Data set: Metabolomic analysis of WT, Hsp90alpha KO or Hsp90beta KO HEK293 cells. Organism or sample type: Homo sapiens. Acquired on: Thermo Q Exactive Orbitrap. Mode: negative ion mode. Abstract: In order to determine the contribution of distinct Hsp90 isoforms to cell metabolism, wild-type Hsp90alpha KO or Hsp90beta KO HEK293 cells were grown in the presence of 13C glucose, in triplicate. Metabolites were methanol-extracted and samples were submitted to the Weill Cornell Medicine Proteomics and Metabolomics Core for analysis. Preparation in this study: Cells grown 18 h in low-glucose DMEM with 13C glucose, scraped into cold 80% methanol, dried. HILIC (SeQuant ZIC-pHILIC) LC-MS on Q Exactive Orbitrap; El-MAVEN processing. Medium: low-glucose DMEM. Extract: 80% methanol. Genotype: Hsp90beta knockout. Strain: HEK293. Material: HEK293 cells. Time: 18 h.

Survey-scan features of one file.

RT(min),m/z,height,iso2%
11.56,130.060,8.5e4,-
11.56,103.031,8.4e4,-
11.56,126.905,6.9e4,-
11.56,83.579,4.1e4,-
11.56,260.980,4.1e4,-
11.58,267.072,5.3e5,-
11.58,239.061,3.3e5,-
11.58,244.022,2.5e5,-
11.58,199.170,2.2e5,-
11.58,277.095,1.4e5,-
11.58,142.020,1.3e5,-
11.58,241.012,1.3e5,-
11.58,132.070,1.2e5,-
11.58,422.143,9.1e4,-
11.58,191.986,8.2e4,-
11.58,171.078,7.7e4,-
11.58,274.175,3.8e4,-
11.60,245.097,3.5e5,-
11.60,125.024,2.3e5,-
11.60,326.109,2.2e5,-
11.60,455.068,1.9e5,-
11.60,138.980,1.6e5,-
11.60,100.004,1.6e5,-
11.60,132.040,1.3e5,-
11.60,204.034,1.2e5,-
11.60,151.051,1.2e5,-
11.60,278.981,9.5e4,-
11.60,280.020,8.0e4,-
11.60,111.518,5.6e4,-
11.60,558.372,4.7e4,-
11.60,294.051,4.3e4,-
11.60,100.040,3.5e4,-
11.62,247.093,5.0e5,-
11.62,217.083,4.2e5,-
11.62,122.025,2.2e5,-
11.62,140.035,1.7e5,-
11.62,72.989,1.3e5,-
11.62,159.030,1.3e5,-
11.62,187.072,1.3e5,-
11.62,213.017,1.2e5,-
11.62,219.034,1.0e5,-
11.62,126.056,9.9e4,-
11.62,168.788,8.5e4,-
11.62,106.092,7.7e4,-
11.62,232.060,7.5e4,-
11.62,951.866,7.4e4,-
11.62,364.517,5.1e4,-
11.62,102.079,5.0e4,-
11.62,75.604,4.8e4,-
11.62,140.046,4.2e4,-
11.62,135.945,4.0e4,-
11.62,132.014,3.8e4,-
11.62,169.025,3.5e4,-
11.64,144.067,5.2e5,-
11.64,412.042,3.0e5,-
11.64,188.047,2.2e5,-
11.64,99.009,2.1e5,-
11.64,215.022,1.6e5,-
11.64,532.119,1.6e5,-
11.64,453.122,1.1e5,-
11.64,276.040,9.9e4,-
11.64,132.048,4.0e4,-
11.66,145.051,5.3e5,-
11.66,217.003,4.5e5,-
11.66,447.102,4.4e5,-
11.66,74.025,4.0e5,-
11.66,469.084,2.1e5,-
11.66,483.115,2.0e5,-
11.66,113.024,1.7e5,-
11.66,215.044,1.5e5,-
11.66,244.065,1.3e5,-
11.66,189.053,1.3e5,-
11.66,439.106,1.3e5,-
11.66,480.112,1.1e5,-
11.66,165.019,1.1e5,-
11.66,270.102,1.0e5,-
11.66,790.210,9.9e4,-
11.66,167.046,9.4e4,-
11.66,75.014,8.6e4,-
11.66,179.035,8.3e4,-
11.66,335.236,8.2e4,-
11.66,182.021,3.8e4,-
11.66,177.031,3.6e4,-
11.68,255.233,4.9e5,-
11.68,170.046,4.8e5,-
11.68,489.113,4.6e5,-
11.68,277.033,2.5e5,-
11.68,468.129,2.4e5,-
11.68,629.119,2.0e5,-
11.68,358.008,2.0e5,-
11.68,398.026,1.9e5,-
11.68,171.103,1.7e5,-
11.68,95.976,1.7e5,-
11.68,623.092,1.6e5,-
11.68,378.026,1.4e5,-
11.68,495.132,1.1e5,-
11.68,192.070,1.0e5,-
11.68,145.014,7.5e4,-
11.68,70.274,7.4e4,-
11.68,175.047,7.2e4,-
11.68,79.230,6.4e4,-
11.70,264.083,3.5e5,-
11.70,382.052,2.0e5,-
11.70,562.131,1.4e5,-
11.70,130.061,1.2e5,-
11.70,463.097,8.5e4,-
11.70,262.070,6.9e4,-
11.70,247.039,6.0e4,-
11.70,436.157,5.5e4,-
11.72,144.030,3.5e5,-
11.72,269.089,2.7e5,-
11.72,188.066,2.3e5,-
11.72,615.181,1.5e5,-
11.72,95.025,1.4e5,-
11.72,538.111,1.0e5,-
11.72,180.041,7.6e4,-
11.72,127.001,7.1e4,-
11.72,360.004,6.6e4,-
11.72,377.120,6.0e4,-
11.72,101.036,5.9e4,-
11.72,97.041,5.9e4,-
11.72,253.044,3.6e4,-
11.74,308.098,3.9e5,-
11.74,116.972,1.4e5,-
11.74,327.097,1.1e5,-
11.74,173.082,9.8e4,-
11.74,178.062,8.9e4,-
11.74,259.036,8.4e4,-
11.74,157.025,6.5e4,-
11.74,242.052,6.2e4,-
11.74,381.107,5.9e4,-
11.74,173.045,5.5e4,-
11.74,173.118,5.4e4,-
11.74,231.006,4.6e4,-
11.76,221.025,2.1e5,-
11.76,266.088,1.2e5,-
11.76,611.149,9.5e4,-
11.76,163.052,9.0e4,-
11.76,116.929,7.4e4,-
11.76,159.103,6.5e4,-
11.76,241.217,6.1e4,-
11.76,134.025,5.7e4,-
11.76,176.056,4.8e4,-
11.76,139.999,4.6e4,-
11.76,202.072,4.6e4,-
11.76,155.035,3.5e4,-
11.78,528.136,1.9e5,-
11.78,544.098,1.8e5,-
11.78,179.014,1.4e5,-
11.78,204.051,1.0e5,-
11.78,275.125,1.0e5,-
11.78,401.015,9.6e4,-
11.78,313.116,6.4e4,-
11.78,475.072,6.1e4,-
11.78,239.129,5.7e4,-
11.78,158.127,5.7e4,-
11.78,184.061,5.5e4,-
11.78,162.031,5.1e4,-
11.78,117.075,4.8e4,-
11.78,324.087,4.8e4,-
11.78,705.190,4.1e4,-
11.78,360.070,3.5e4,-
11.80,258.038,5.4e5,-
11.80,207.044,4.4e5,-
11.80,140.012,2.2e5,-
11.80,404.126,1.6e5,-
11.80,550.126,1.2e5,-
11.80,200.056,1.1e5,-
11.80,72.993,1.1e5,-
11.80,333.052,1.0e5,-
11.80,166.026,8.6e4,-
11.80,341.019,8.5e4,-
11.80,478.090,7.3e4,-
11.80,141.056,5.7e4,-
11.80,157.014,5.2e4,-
11.80,163.015,5.1e4,-
11.80,163.044,4.2e4,-
11.80,135.020,3.9e4,-
11.82,319.037,3.6e5,-
11.82,274.104,2.8e5,-
11.82,201.025,2.4e5,-
11.82,185.082,1.1e5,-
11.82,487.092,9.5e4,-
11.82,481.101,8.4e4,-
11.82,362.079,8.0e4,-
11.82,91.031,5.7e4,-
11.82,279.019,5.2e4,-
11.82,139.040,4.2e4,-
11.82,346.075,4.2e4,-
11.82,183.103,3.8e4,-
11.82,145.026,3.7e4,-
11.84,396.084,5.3e5,-
11.84,393.074,5.1e5,-
11.84,443.127,4.9e5,-
11.84,465.109,4.2e5,-
11.84,134.028,2.1e5,-
11.84,175.025,9.7e4,-
11.84,626.199,8.6e4,-
11.84,120.012,8.6e4,-
11.84,180.066,6.3e4,-
